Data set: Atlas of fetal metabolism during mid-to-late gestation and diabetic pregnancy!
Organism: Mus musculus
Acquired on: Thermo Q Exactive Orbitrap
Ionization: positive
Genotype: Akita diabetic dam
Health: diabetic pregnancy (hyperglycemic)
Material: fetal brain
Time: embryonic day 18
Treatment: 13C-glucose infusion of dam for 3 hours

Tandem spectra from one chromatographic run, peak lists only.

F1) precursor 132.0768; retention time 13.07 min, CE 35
strong | 86.097 90.056 132.077

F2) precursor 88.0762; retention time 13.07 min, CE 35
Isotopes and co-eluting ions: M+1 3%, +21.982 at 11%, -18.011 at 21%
strong | 72.081
medium | 54.109 57.323 59.298 63.843 67.874 80.415

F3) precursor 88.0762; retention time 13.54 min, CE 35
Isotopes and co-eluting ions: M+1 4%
strong | 72.081
medium | 67.510

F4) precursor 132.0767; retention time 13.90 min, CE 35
strong | 86.097 90.056 132.077
medium | 77.900 86.061 114.056

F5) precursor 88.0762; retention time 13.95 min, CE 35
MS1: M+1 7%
strong | 72.082
medium | 71.053 74.065 74.575 85.281

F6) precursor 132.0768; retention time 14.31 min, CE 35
strong | 86.097 90.056 132.077
medium | 86.060

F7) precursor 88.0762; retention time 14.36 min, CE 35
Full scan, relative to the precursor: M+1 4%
strong | 72.082
medium | 61.141 78.282
weak | 52.421 54.110

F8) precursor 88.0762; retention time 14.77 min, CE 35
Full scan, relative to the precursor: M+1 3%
strong | 72.082
medium | 55.350 55.858 56.956
weak | 51.508

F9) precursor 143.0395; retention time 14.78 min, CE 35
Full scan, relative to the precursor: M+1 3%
strong | 120.024
medium | 97.008
weak | 98.061

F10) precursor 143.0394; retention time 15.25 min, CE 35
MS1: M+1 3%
strong | 120.024
medium | 97.008

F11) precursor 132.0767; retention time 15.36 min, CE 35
strong | 86.097 90.056 132.077
medium | 74.875 86.061

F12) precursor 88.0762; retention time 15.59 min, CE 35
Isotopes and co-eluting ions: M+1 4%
strong | 72.082
medium | 77.521 83.293 83.781

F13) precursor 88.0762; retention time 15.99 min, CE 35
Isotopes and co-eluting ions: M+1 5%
strong | 72.081
medium | 50.437 61.437 66.255 67.096 82.494

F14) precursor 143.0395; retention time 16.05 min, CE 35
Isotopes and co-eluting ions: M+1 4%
strong | 120.024
weak | 97.008

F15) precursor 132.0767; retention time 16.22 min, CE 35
strong | 86.097 90.056 132.076
medium | 69.968 86.061

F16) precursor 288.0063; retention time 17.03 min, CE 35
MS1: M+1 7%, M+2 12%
strong | 243.981
medium | 76.998 198.896 244.047

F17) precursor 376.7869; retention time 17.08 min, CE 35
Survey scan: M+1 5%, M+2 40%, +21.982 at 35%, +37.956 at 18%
strong | 176.875

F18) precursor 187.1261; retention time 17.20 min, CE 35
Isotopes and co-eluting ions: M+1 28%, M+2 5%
strong | 88.022 187.127
medium | 63.826 83.087 97.550
weak | 57.338

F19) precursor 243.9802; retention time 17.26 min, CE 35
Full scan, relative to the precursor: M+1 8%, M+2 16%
strong | 66.888 68.918 91.286 198.114
medium | 63.869 65.834

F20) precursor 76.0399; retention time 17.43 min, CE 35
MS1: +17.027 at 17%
strong | 53.583 70.727

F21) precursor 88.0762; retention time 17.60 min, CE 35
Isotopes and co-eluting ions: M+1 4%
strong | 72.082
medium | 50.775 50.836 58.137 63.645

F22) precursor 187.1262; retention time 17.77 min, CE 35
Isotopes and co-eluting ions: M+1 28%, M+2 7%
strong | 88.022 187.126
weak | 124.059

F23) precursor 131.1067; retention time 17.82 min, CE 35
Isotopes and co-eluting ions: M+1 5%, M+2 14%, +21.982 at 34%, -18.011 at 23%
strong | 86.097
medium | 51.946 53.496 54.985 57.671 64.846 69.412 75.802 79.418 91.286 105.681 105.840

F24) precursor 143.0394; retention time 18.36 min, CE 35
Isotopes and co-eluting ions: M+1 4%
strong | 120.024
medium | 97.008

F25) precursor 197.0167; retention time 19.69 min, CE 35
strong | 174.001 174.985
medium | 150.976
weak | 192.012

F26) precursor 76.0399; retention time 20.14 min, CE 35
strong | 58.336 66.528

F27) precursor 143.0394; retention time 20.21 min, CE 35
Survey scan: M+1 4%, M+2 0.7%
strong | 120.024
medium | 97.008

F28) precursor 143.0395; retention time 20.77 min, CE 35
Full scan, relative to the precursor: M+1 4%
strong | 120.024
weak | 97.008

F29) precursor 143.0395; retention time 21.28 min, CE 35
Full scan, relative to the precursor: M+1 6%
strong | 120.024
weak | 97.008

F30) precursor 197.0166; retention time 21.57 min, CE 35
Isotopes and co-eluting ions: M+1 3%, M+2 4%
strong | 174.001 174.985
weak | 132.966 146.047 150.977 155.991 168.987 192.012

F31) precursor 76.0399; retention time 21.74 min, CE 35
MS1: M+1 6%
strong | 57.243 58.100 63.617 76.040

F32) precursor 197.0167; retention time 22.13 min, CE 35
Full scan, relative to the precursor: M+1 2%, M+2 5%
strong | 174.001 174.985
weak | 132.966 150.977 156.975 168.988 192.013

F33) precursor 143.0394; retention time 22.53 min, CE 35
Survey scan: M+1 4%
strong | 120.024
medium | 97.008

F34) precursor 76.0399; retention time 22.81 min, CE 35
strong | 50.291 61.176 76.040

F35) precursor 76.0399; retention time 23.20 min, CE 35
strong | 50.489 54.981 55.466 62.548 65.145

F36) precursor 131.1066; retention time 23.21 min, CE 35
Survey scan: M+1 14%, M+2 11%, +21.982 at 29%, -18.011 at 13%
strong | 86.097 90.056
medium | 91.286 121.327

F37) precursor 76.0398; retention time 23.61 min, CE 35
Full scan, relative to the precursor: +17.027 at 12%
strong | 56.482 63.668

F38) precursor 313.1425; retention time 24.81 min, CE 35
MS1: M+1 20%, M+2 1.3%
strong | 91.055
medium | 149.023
weak | 193.135

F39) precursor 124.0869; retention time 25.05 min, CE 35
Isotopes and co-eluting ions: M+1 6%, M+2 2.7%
strong | 124.087
weak | 83.061
